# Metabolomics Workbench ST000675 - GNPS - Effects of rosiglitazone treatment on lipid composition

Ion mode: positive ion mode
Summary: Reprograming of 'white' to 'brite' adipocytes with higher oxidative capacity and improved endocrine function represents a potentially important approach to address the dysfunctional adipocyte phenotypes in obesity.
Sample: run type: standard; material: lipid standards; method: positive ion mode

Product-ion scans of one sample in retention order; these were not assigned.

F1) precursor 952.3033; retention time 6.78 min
(952.325,27.56)
(952.289,100.00)
(952.250,2.56)
(952.115,10.25)

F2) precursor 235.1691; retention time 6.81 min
(235.169,100.00)
(219.136,1.06)
(218.113,16.88)
(200.099,4.04)
(179.104,14.34)
(175.072,2.84)
(157.019,5.60)
(155.069,4.45)
(132.964,3.30)
(130.081,1.63)
(128.956,2.03)
(113.954,3.81)
(98.975,1.42)
(95.045,2.79)
(57.073,5.13)

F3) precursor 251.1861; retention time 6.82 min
(251.185,22.34)
(223.091,10.52)
(209.966,7.66)
(177.056,39.84)
(149.061,10.75)
(149.023,100.00)
(121.028,7.75)
(113.951,3.76)
(98.986,6.57)
(59.053,4.06)

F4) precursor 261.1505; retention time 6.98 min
(244.128,27.52)
(244.078,4.59)
(201.060,33.28)
(201.024,9.36)
(200.999,13.53)
(200.060,12.45)
(160.038,22.28)
(159.999,32.49)
(159.034,22.20)
(158.997,20.35)
(141.008,37.48)
(140.968,4.35)
(140.001,61.64)
(99.980,13.94)
(98.975,100.00)
(54.989,6.53)

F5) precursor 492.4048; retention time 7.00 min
(492.410,7.70)
(475.297,87.06)
(475.266,7.57)
(475.199,30.27)
(475.157,11.35)
(457.182,32.47)
(419.240,73.78)
(419.217,13.33)
(411.096,35.21)
(409.250,7.03)
(399.054,10.41)
(397.099,6.92)
(383.067,16.99)
(380.170,3.38)
(369.031,10.00)
(369.009,39.18)
(363.174,87.70)
(326.967,6.28)
(307.113,35.74)
(251.051,14.44)
(251.038,5.50)
(102.128,100.00)
(101.106,3.49)
(100.116,5.21)
(88.110,3.26)
(86.099,3.22)
(73.056,4.45)

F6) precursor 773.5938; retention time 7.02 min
(773.591,16.06)
(763.599,5.74)
(762.600,100.00)
(725.506,14.32)
(601.511,10.61)
(184.073,16.93)

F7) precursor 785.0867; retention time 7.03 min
(785.084,29.02)
(726.510,13.99)
(725.509,100.00)
(602.517,7.96)
(601.517,69.94)
(579.533,37.82)
(146.981,17.11)

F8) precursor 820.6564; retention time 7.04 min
(820.654,19.02)
(762.602,100.00)
(184.073,13.29)

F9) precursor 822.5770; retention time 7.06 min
(784.598,4.03)
(764.635,14.38)
(764.605,100.00)
(764.567,9.27)
(763.588,23.63)
(590.312,5.82)
(184.072,15.32)

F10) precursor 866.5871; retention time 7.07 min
(866.587,100.00)
(784.577,81.98)
(725.520,5.40)
(725.494,26.34)
(601.531,11.24)
(601.512,14.05)

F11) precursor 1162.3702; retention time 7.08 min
(1162.362,43.80)
(1070.825,5.41)
(610.586,100.00)
(492.349,6.42)
(59.064,5.72)

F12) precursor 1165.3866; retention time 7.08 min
(1165.377,59.77)
(1147.296,5.47)
(785.598,3.40)
(785.574,10.57)
(784.580,100.00)
(725.496,12.70)
(613.601,15.01)
(612.598,21.84)
(611.593,16.66)
(534.527,5.92)
